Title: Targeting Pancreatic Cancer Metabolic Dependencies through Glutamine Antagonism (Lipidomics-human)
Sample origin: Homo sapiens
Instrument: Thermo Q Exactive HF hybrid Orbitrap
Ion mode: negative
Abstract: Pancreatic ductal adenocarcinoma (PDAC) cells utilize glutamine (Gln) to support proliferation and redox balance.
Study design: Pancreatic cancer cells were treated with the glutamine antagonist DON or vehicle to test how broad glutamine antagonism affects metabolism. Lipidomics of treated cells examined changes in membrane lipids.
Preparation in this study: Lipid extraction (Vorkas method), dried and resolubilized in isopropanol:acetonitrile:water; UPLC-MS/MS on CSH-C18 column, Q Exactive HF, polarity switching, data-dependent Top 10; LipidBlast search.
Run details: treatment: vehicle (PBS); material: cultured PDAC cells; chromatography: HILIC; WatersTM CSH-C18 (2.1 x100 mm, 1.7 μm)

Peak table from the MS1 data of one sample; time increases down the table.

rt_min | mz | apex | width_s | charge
2.12 | 204.9122 | 1.9e4 | 15 | -
2.16 | 107.0149 | 6.4e4 | 16 | -
2.16 | 108.0190 | 5.7e4 | 5 | -
2.16 | 189.0768 | 5.5e4 | 16 | -
2.16 | 157.1224 | 5.4e4 | 26 | -
2.16 | 172.0618 | 4.4e4 | 18 | -
2.16 | 173.0822 | 4.2e4 | 20 | -
2.16 | 68.0130 | 3.5e4 | 23 | -
2.16 | 121.5023 | 3.3e4 | 5 | -
2.16 | 77.7365 | 2.9e4 | 11 | -
2.16 | 185.0824 | 2.9e4 | 12 | -
2.16 | 187.0616 | 2.5e4 | 15 | -
2.16 | 121.4570 | 2.4e4 | 8 | -
2.16 | 199.0724 | 1.9e4 | 12 | -
2.19 | 156.9421 | 6.3e4 | 5 | -
2.19 | 194.9052 | 1.9e4 | 12 | -
2.23 | 177.0774 | 4.6e4 | 15 | -
2.28 | 699.4733 | 3.8e4 | 8 | 2
2.28 | 121.4564 | 3.1e4 | 29 | -
2.30 | 685.4598 | 4.9e4 | 18 | 2
2.30 | 671.4448 | 3.8e4 | 10 | 2
2.30 | 567.3535 | 3.1e4 | 13 | 2
2.30 | 169.0972 | 3.1e4 | 8 | -
2.32 | 771.5152 | 4.0e4 | 17 | -
2.32 | 77.7590 | 3.5e4 | 9 | -
2.32 | 698.4665 | 2.7e4 | 8 | 2
2.35 | 121.5028 | 4.5e4 | 11 | -
2.35 | 77.7250 | 2.4e4 | 9 | -
2.35 | 165.0772 | 2.2e4 | 11 | -
2.35 | 121.4358 | 1.9e4 | 11 | -
2.37 | 121.4580 | 5.6e4 | 29 | -
2.39 | 883.5297 | 8.3e4 | 21 | 1
2.39 | 786.5251 | 7.9e4 | 30 | 1
2.39 | 501.3124 | 7.8e4 | 17 | 1
2.39 | 889.5773 | 5.0e4 | 19 | -
2.39 | 789.5455 | 4.0e4 | 14 | -
2.39 | 719.4842 | 3.9e4 | 14 | -
2.39 | 819.5142 | 3.2e4 | 12 | -
2.39 | 125.8974 | 3.1e4 | 15 | -
2.39 | 720.4894 | 3.1e4 | 9 | -
2.39 | 465.3024 | 2.8e4 | 10 | -
2.39 | 859.5305 | 2.5e4 | 11 | -
2.39 | 772.5182 | 2.4e4 | 16 | -
2.39 | 805.4851 | 2.0e4 | 6 | -
2.39 | 80.0105 | 1.9e4 | 14 | -
2.42 | 223.0273 | 5.7e4 | 26 | -
2.42 | 107.0152 | 4.7e4 | 9 | -
2.42 | 365.3412 | 4.3e4 | 22 | -
2.42 | 239.1391 | 3.4e4 | 72 | -
2.42 | 91.0367 | 2.9e4 | 13 | -
2.42 | 77.7571 | 2.8e4 | 22 | -
2.42 | 242.1037 | 2.3e4 | 11 | -
2.42 | 133.0588 | 2.3e4 | 12 | -
2.42 | 857.5139 | 2.1e4 | 9 | -
2.45 | 77.7600 | 1.1e5 | 9 | -
2.45 | 77.7260 | 1.0e5 | 9 | -
2.45 | 114.9349 | 9.4e4 | 43 | -
2.45 | 77.7711 | 9.1e4 | 9 | -
2.45 | 473.2813 | 5.3e4 | 15 | -
2.45 | 758.4946 | 4.5e4 | 27 | 1
2.45 | 337.3096 | 3.4e4 | 20 | -
2.45 | 455.2533 | 2.7e4 | 14 | -
2.48 | 367.2294 | 1.1e5 | 16 | -
2.48 | 788.5418 | 9.3e4 | 25 | -
2.48 | 239.0585 | 9.2e4 | 24 | -
2.48 | 121.4807 | 9.0e4 | 12 | -
2.48 | 77.7590 | 8.8e4 | 7 | -
2.48 | 116.9330 | 8.8e4 | 14 | -
2.48 | 717.5232 | 8.4e4 | 26 | -
2.48 | 121.5253 | 8.0e4 | 11 | -
2.48 | 748.5216 | 7.8e4 | 25 | 1
2.48 | 393.3720 | 7.7e4 | 12 | -
2.48 | 671.4626 | 7.3e4 | 18 | -
2.48 | 116.0240 | 7.0e4 | 12 | -
2.48 | 77.7695 | 7.0e4 | 11 | -
2.48 | 381.2449 | 6.9e4 | 14 | -
2.48 | 121.4366 | 6.7e4 | 11 | -
2.48 | 746.5049 | 6.1e4 | 19 | -
2.48 | 121.4156 | 5.1e4 | 16 | -
2.48 | 77.7253 | 5.0e4 | 14 | -
2.48 | 807.4992 | 4.8e4 | 28 | -
2.48 | 329.2474 | 4.1e4 | 14 | -
2.48 | 121.4933 | 4.0e4 | 18 | -
2.48 | 77.7532 | 3.6e4 | 16 | -
2.48 | 134.0457 | 3.3e4 | 39 | -
2.48 | 832.6037 | 3.3e4 | 6 | -
2.48 | 91.0363 | 3.2e4 | 13 | -
2.48 | 653.2985 | 3.0e4 | 10 | -
2.52 | 309.2786 | 1.2e5 | 18 | -
2.52 | 688.4893 | 9.6e4 | 29 | -
2.52 | 700.5256 | 9.3e4 | 29 | 1
2.52 | 197.0261 | 8.9e4 | 16 | -
2.52 | 165.9776 | 8.1e4 | 21 | -
2.52 | 697.2879 | 7.9e4 | 14 | -
2.52 | 311.2946 | 7.6e4 | 20 | -
2.52 | 239.1642 | 7.3e4 | 14 | -
2.52 | 309.1733 | 7.2e4 | 12 | -
2.52 | 395.2940 | 7.1e4 | 12 | -
2.52 | 732.4791 | 6.9e4 | 24 | -
2.52 | 281.3335 | 6.4e4 | 18 | -
2.52 | 77.7661 | 6.1e4 | 9 | -
2.52 | 722.5106 | 5.7e4 | 26 | 1
2.52 | 644.5955 | 5.7e4 | 12 | -
2.52 | 646.6115 | 5.7e4 | 25 | -
2.52 | 534.4866 | 5.6e4 | 21 | 1
2.52 | 844.5674 | 5.5e4 | 18 | 1
2.52 | 699.4937 | 5.4e4 | 20 | -
2.52 | 121.5174 | 5.0e4 | 16 | -
2.52 | 121.4419 | 4.9e4 | 14 | -
2.52 | 312.4733 | 4.9e4 | 11 | -
2.52 | 79.9555 | 4.6e4 | 12 | -
2.52 | 77.7403 | 4.5e4 | 18 | -
2.52 | 309.8709 | 4.1e4 | 20 | -
2.52 | 353.1992 | 4.1e4 | 12 | -
2.52 | 740.5194 | 4.0e4 | 26 | -
2.52 | 307.1570 | 3.9e4 | 14 | -
2.52 | 331.2628 | 3.9e4 | 18 | -
2.52 | 255.0992 | 3.0e4 | 14 | -
2.52 | 376.3205 | 3.0e4 | 21 | -
2.52 | 93.4836 | 2.9e4 | 23 | -
2.52 | 121.5216 | 2.9e4 | 18 | -
2.52 | 77.7412 | 2.7e4 | 27 | -
2.52 | 121.5138 | 2.6e4 | 21 | -
2.52 | 643.4318 | 2.6e4 | 11 | -
2.52 | 121.5714 | 2.3e4 | 16 | -
2.54 | 198.0775 | 1.1e5 | 18 | -
2.54 | 77.7729 | 1.1e5 | 7 | -
2.54 | 82.0285 | 1.1e5 | 11 | -
2.54 | 121.4627 | 1.1e5 | 21 | -
2.54 | 190.0722 | 1.1e5 | 12 | -
2.54 | 121.4387 | 1.0e5 | 21 | -
2.54 | 124.0501 | 1.0e5 | 19 | -
2.54 | 162.0658 | 1.0e5 | 12 | -
2.54 | 108.0189 | 9.9e4 | 11 | -
2.54 | 95.0235 | 9.6e4 | 18 | -
2.54 | 752.5406 | 9.5e4 | 23 | 1
2.54 | 210.0774 | 9.5e4 | 18 | -
2.54 | 213.0882 | 9.2e4 | 30 | -
2.54 | 121.0393 | 9.1e4 | 13 | -
2.54 | 173.0821 | 9.0e4 | 12 | -
2.54 | 123.0548 | 9.0e4 | 23 | -
2.54 | 187.0614 | 8.4e4 | 23 | -
2.54 | 780.5717 | 8.4e4 | 31 | 1
2.54 | 160.0504 | 8.1e4 | 20 | -
2.54 | 200.0933 | 7.8e4 | 21 | -
2.54 | 149.0452 | 7.8e4 | 25 | -
2.54 | 243.0992 | 7.6e4 | 16 | -
2.54 | 214.0724 | 7.6e4 | 13 | -
2.54 | 161.0458 | 7.5e4 | 12 | -
2.54 | 312.0698 | 7.5e4 | 13 | -
2.54 | 107.0546 | 7.4e4 | 14 | -
2.54 | 185.0820 | 7.4e4 | 19 | -
2.54 | 698.5545 | 7.2e4 | 20 | 1
2.54 | 216.0879 | 7.1e4 | 18 | -
2.54 | 107.0236 | 7.1e4 | 14 | -
2.54 | 77.7737 | 7.1e4 | 9 | -
2.54 | 225.0881 | 7.0e4 | 26 | -
2.54 | 174.0774 | 7.0e4 | 25 | -
2.54 | 202.0725 | 6.9e4 | 23 | -
2.54 | 686.4732 | 6.7e4 | 19 | -
2.54 | 183.0665 | 6.4e4 | 19 | -
2.54 | 673.4777 | 6.4e4 | 18 | -
2.54 | 117.0190 | 6.3e4 | 16 | -
2.54 | 237.0884 | 6.2e4 | 23 | -
2.54 | 188.0568 | 6.1e4 | 21 | -
2.54 | 158.0458 | 6.0e4 | 14 | -
2.54 | 77.7394 | 6.0e4 | 13 | -
2.54 | 108.0381 | 5.9e4 | 19 | -
2.54 | 201.0771 | 5.9e4 | 25 | -
2.54 | 161.0820 | 5.9e4 | 26 | -
2.54 | 337.3293 | 5.9e4 | 18 | -
2.54 | 77.7635 | 5.8e4 | 13 | -
2.54 | 135.0297 | 5.6e4 | 12 | -
2.54 | 196.0619 | 5.5e4 | 21 | -
2.54 | 364.3570 | 5.4e4 | 14 | -
2.54 | 239.0730 | 5.2e4 | 12 | -
2.54 | 204.0881 | 5.1e4 | 23 | -
2.54 | 121.5096 | 5.0e4 | 18 | -
2.54 | 134.0708 | 4.9e4 | 19 | -
2.54 | 173.0454 | 4.9e4 | 23 | -
2.54 | 77.7495 | 4.8e4 | 11 | -
2.54 | 252.0993 | 4.8e4 | 26 | -
2.54 | 135.0549 | 4.8e4 | 21 | -
2.54 | 89.0130 | 4.7e4 | 18 | -
2.54 | 79.9546 | 4.6e4 | 16 | -
2.54 | 125.8988 | 4.6e4 | 30 | -
2.54 | 121.4883 | 4.5e4 | 14 | -
2.54 | 121.4945 | 4.5e4 | 21 | -
2.54 | 77.7749 | 4.4e4 | 16 | -
2.54 | 77.7549 | 4.4e4 | 19 | -
2.54 | 220.1383 | 3.5e4 | 16 | -
2.54 | 225.0571 | 3.5e4 | 18 | -
2.54 | 449.1482 | 3.4e4 | 14 | -
2.54 | 269.1206 | 3.3e4 | 9 | -
2.54 | 93.4811 | 3.3e4 | 12 | -
2.54 | 77.7684 | 3.2e4 | 20 | -
2.54 | 77.7288 | 3.2e4 | 16 | -
2.54 | 146.0345 | 3.2e4 | 20 | -
2.54 | 121.4960 | 3.2e4 | 20 | -
2.54 | 121.3950 | 3.1e4 | 23 | -
2.54 | 156.0555 | 3.1e4 | 27 | -
2.54 | 184.0180 | 3.1e4 | 14 | -
2.54 | 419.2557 | 3.1e4 | 25 | -
2.54 | 323.7980 | 3.1e4 | 20 | -
2.54 | 255.0864 | 2.9e4 | 17 | -
2.54 | 360.3255 | 2.9e4 | 14 | -
2.54 | 326.5783 | 2.9e4 | 14 | -
2.54 | 77.7678 | 2.7e4 | 20 | -
2.54 | 321.2189 | 2.7e4 | 13 | -
2.54 | 77.7648 | 2.6e4 | 23 | -
2.54 | 251.1040 | 2.6e4 | 25 | -
2.54 | 199.0726 | 2.6e4 | 24 | -
2.54 | 874.6138 | 2.5e4 | 14 | -
2.54 | 88.0390 | 2.0e4 | 52 | -
2.57 | 121.5270 | 1.1e5 | 14 | -
2.57 | 77.7265 | 1.1e5 | 23 | -
2.57 | 447.1323 | 1.1e5 | 16 | -
2.57 | 77.7714 | 9.1e4 | 25 | -
2.57 | 738.4885 | 7.8e4 | 14 | 1
2.57 | 250.1438 | 6.4e4 | 11 | -
2.57 | 485.7529 | 6.3e4 | 18 | -
2.57 | 645.4468 | 6.3e4 | 18 | -
2.57 | 807.5908 | 6.1e4 | 18 | -
2.57 | 121.5160 | 4.9e4 | 20 | -
2.57 | 77.7147 | 4.8e4 | 25 | -
2.57 | 77.7359 | 4.8e4 | 12 | -
2.57 | 387.2463 | 4.7e4 | 11 | -
2.57 | 305.2476 | 4.6e4 | 18 | -
2.57 | 401.3264 | 4.1e4 | 16 | -
2.57 | 238.1266 | 3.8e4 | 12 | -
2.57 | 121.4664 | 3.5e4 | 21 | -
2.57 | 77.7831 | 3.4e4 | 21 | -
2.57 | 93.0174 | 3.4e4 | 42 | -
2.57 | 329.0457 | 3.4e4 | 12 | -
2.57 | 776.5393 | 3.3e4 | 16 | -
2.57 | 761.5424 | 3.2e4 | 19 | -
2.57 | 77.7039 | 3.2e4 | 21 | -
2.57 | 86.9646 | 3.1e4 | 23 | -
2.57 | 77.7775 | 3.1e4 | 16 | -
2.57 | 77.7435 | 3.1e4 | 16 | -
2.57 | 77.7946 | 2.9e4 | 23 | -
2.57 | 121.4984 | 2.9e4 | 32 | -
2.57 | 379.2629 | 2.8e4 | 13 | -
2.57 | 121.5491 | 2.8e4 | 21 | -
2.57 | 77.7424 | 2.6e4 | 23 | -
2.57 | 564.5328 | 2.5e4 | 12 | -
2.57 | 146.0231 | 2.3e4 | 21 | -
2.57 | 509.2861 | 2.2e4 | 7 | -
2.57 | 115.0750 | 1.9e4 | 33 | -
2.60 | 77.7720 | 1.0e5 | 19 | -
2.60 | 121.4395 | 8.3e4 | 19 | -
2.60 | 804.5717 | 7.1e4 | 20 | 1
2.60 | 300.1508 | 6.7e4 | 14 | -
2.60 | 267.2318 | 6.6e4 | 19 | -
2.60 | 281.3314 | 6.5e4 | 18 | -
2.60 | 77.7154 | 6.3e4 | 18 | -
2.60 | 486.1046 | 5.8e4 | 21 | -
2.60 | 341.1785 | 5.6e4 | 11 | -
2.60 | 327.2312 | 5.0e4 | 20 | -
2.60 | 689.4931 | 4.8e4 | 26 | -
2.60 | 251.0951 | 4.8e4 | 11 | -
2.60 | 275.2004 | 4.7e4 | 18 | -
2.60 | 726.5420 | 4.2e4 | 28 | -
2.60 | 378.7436 | 3.9e4 | 21 | -
2.60 | 319.1900 | 3.7e4 | 13 | -
2.60 | 314.1769 | 3.7e4 | 14 | -
2.60 | 393.7681 | 3.4e4 | 22 | -
2.60 | 730.5353 | 2.5e4 | 22 | -
2.60 | 393.2786 | 2.4e4 | 19 | -
2.63 | 121.5281 | 1.1e5 | 14 | -
2.63 | 225.1850 | 1.0e5 | 17 | -
2.63 | 177.0769 | 8.7e4 | 20 | -
2.63 | 220.1778 | 7.0e4 | 23 | -
2.63 | 138.0656 | 6.9e4 | 16 | -
2.63 | 205.1589 | 6.4e4 | 22 | -
2.63 | 312.2895 | 5.3e4 | 19 | -
2.63 | 121.4171 | 4.8e4 | 23 | -
2.63 | 548.2163 | 4.8e4 | 14 | -
2.63 | 379.7514 | 4.6e4 | 24 | -
2.63 | 341.1774 | 4.6e4 | 20 | -
2.63 | 132.8664 | 4.6e4 | 28 | -
2.63 | 267.1052 | 2.9e4 | 9 | -
2.63 | 227.1385 | 2.9e4 | 10 | -
2.63 | 229.0833 | 2.6e4 | 24 | -
2.63 | 77.7488 | 2.5e4 | 32 | -
2.63 | 254.2685 | 2.1e4 | 11 | -
2.63 | 310.2822 | 2.1e4 | 18 | -
2.63 | 298.3695 | 2.1e4 | 15 | -
2.66 | 271.2272 | 1.0e5 | 16 | -
2.66 | 220.1457 | 7.9e4 | 14 | -
2.66 | 168.9882 | 6.1e4 | 9 | -
2.66 | 299.2583 | 5.4e4 | 17 | -
2.66 | 239.2370 | 5.1e4 | 18 | -
2.66 | 392.7597 | 4.8e4 | 29 | -
2.66 | 327.1628 | 4.7e4 | 16 | -
2.66 | 233.1899 | 4.1e4 | 13 | -
2.66 | 77.7829 | 4.0e4 | 21 | -
2.66 | 279.3158 | 3.7e4 | 16 | -
2.66 | 373.2950 | 3.7e4 | 18 | -
2.66 | 389.3256 | 3.7e4 | 12 | -
2.66 | 135.0438 | 3.6e4 | 18 | -
2.66 | 253.1587 | 3.6e4 | 15 | -
2.66 | 298.3658 | 3.5e4 | 13 | -
2.66 | 77.7347 | 3.1e4 | 21 | -
2.66 | 134.8635 | 2.4e4 | 45 | -
2.66 | 235.1362 | 2.4e4 | 9 | -
2.66 | 687.4774 | 2.3e4 | 15 | -
2.66 | 698.5105 | 2.2e4 | 18 | -
2.69 | 150.0657 | 1.2e5 | 18 | -
2.69 | 147.0661 | 1.1e5 | 10 | -
2.69 | 385.1768 | 7.4e4 | 18 | 1
2.69 | 146.0707 | 7.4e4 | 23 | -
2.69 | 269.2116 | 7.0e4 | 14 | -
2.69 | 212.0929 | 5.7e4 | 23 | -
2.69 | 295.1542 | 5.1e4 | 10 | -
2.69 | 672.4943 | 4.9e4 | 32 | -
2.69 | 68.0128 | 4.4e4 | 19 | -
2.69 | 203.0926 | 3.2e4 | 24 | -
2.69 | 249.0767 | 3.1e4 | 13 | -
2.69 | 127.0386 | 2.9e4 | 7 | -
2.69 | 616.4697 | 2.2e4 | 13 | -
2.72 | 77.7373 | 1.1e5 | 12 | -
2.72 | 241.0710 | 9.4e4 | 12 | -
2.72 | 177.0774 | 9.1e4 | 17 | -
2.72 | 107.0148 | 7.6e4 | 40 | -
2.72 | 385.1638 | 7.0e4 | 19 | -
2.72 | 763.5577 | 6.6e4 | 29 | 1
2.72 | 185.1538 | 6.3e4 | 10 | -
2.72 | 108.0384 | 6.2e4 | 21 | -
2.72 | 293.0843 | 6.0e4 | 12 | -
2.72 | 85.0281 | 5.7e4 | 20 | -
2.72 | 239.1038 | 5.5e4 | 5 | -
2.72 | 213.1850 | 5.2e4 | 12 | -
2.72 | 158.0714 | 5.1e4 | 12 | -
2.72 | 299.1072 | 5.0e4 | 15 | -
2.72 | 108.0190 | 4.8e4 | 10 | -
2.72 | 107.0553 | 4.6e4 | 29 | -
2.72 | 149.0461 | 4.5e4 | 17 | -
2.72 | 319.1540 | 4.5e4 | 12 | -
2.72 | 283.1693 | 4.4e4 | 22 | -
2.72 | 191.0927 | 4.1e4 | 26 | -
2.72 | 355.1671 | 4.0e4 | 16 | -
2.72 | 301.2163 | 3.8e4 | 17 | -
2.72 | 314.1210 | 3.5e4 | 10 | -
2.72 | 162.0777 | 3.4e4 | 17 | -
2.72 | 275.2014 | 3.3e4 | 15 | -
2.72 | 230.1039 | 3.2e4 | 16 | -
2.72 | 119.0601 | 3.2e4 | 23 | -
2.72 | 298.1813 | 3.0e4 | 17 | -
2.72 | 94.0284 | 2.9e4 | 11 | -
2.72 | 209.1537 | 2.4e4 | 10 | -
2.72 | 523.2852 | 2.1e4 | 20 | -
2.72 | 215.1644 | 1.9e4 | 12 | -
2.75 | 270.2429 | 1.2e5 | 15 | -
2.75 | 299.2964 | 4.2e4 | 12 | -
2.75 | 172.1414 | 3.3e4 | 11 | -
2.75 | 191.1067 | 2.2e4 | 24 | -
2.78 | 215.9693 | 5.9e4 | 11 | -
2.78 | 169.0969 | 4.3e4 | 20 | -
2.78 | 311.2218 | 2.4e4 | 11 | -
2.80 | 597.3019 | 9.7e4 | 24 | 1
2.80 | 286.0897 | 6.1e4 | 16 | -
2.80 | 599.3177 | 5.6e4 | 19 | 1
2.80 | 169.1226 | 5.5e4 | 11 | -
2.80 | 309.2061 | 2.4e4 | 18 | -
2.80 | 307.1807 | 2.3e4 | 14 | -
2.80 | 183.1379 | 2.1e4 | 8 | -
2.80 | 571.2869 | 2.0e4 | 11 | -
2.80 | 319.2266 | 2.0e4 | 16 | -
2.80 | 213.1485 | 2.0e4 | 15 | -
2.82 | 169.1220 | 9.0e4 | 11 | -
2.82 | 522.2814 | 7.1e4 | 21 | -
2.82 | 91.0050 | 3.0e4 | 49 | -
2.82 | 315.1951 | 3.0e4 | 14 | -
2.82 | 435.2498 | 2.9e4 | 20 | -
2.82 | 333.1964 | 2.9e4 | 14 | -
2.82 | 496.2660 | 2.2e4 | 19 | -
2.85 | 582.3390 | 6.1e4 | 25 | 1
2.85 | 329.1891 | 5.9e4 | 14 | -
2.85 | 524.2973 | 4.7e4 | 20 | -
2.85 | 257.9664 | 4.3e4 | 21 | -
2.85 | 121.4827 | 4.2e4 | 17 | -
2.85 | 462.2972 | 4.1e4 | 20 | -
2.85 | 569.2713 | 3.9e4 | 19 | -
2.85 | 500.2766 | 3.5e4 | 13 | -
2.85 | 409.2347 | 3.1e4 | 16 | -
2.85 | 173.1172 | 2.2e4 | 14 | -
2.85 | 259.9619 | 2.1e4 | 11 | -
2.88 | 163.1115 | 7.3e4 | 12 | -
2.88 | 159.0663 | 6.6e4 | 14 | -
2.88 | 480.3079 | 5.4e4 | 24 | -
2.88 | 121.4799 | 4.7e4 | 6 | -
2.88 | 238.1267 | 3.3e4 | 24 | -
2.88 | 464.3127 | 3.2e4 | 24 | -
2.88 | 105.9349 | 2.5e4 | 16 | -
2.88 | 557.3277 | 2.3e4 | 10 | -
2.88 | 243.0988 | 2.2e4 | 11 | -
2.88 | 155.1063 | 2.1e4 | 9 | -
2.88 | 288.0538 | 2.0e4 | 9 | -
2.88 | 185.1107 | 1.9e4 | 8 | -
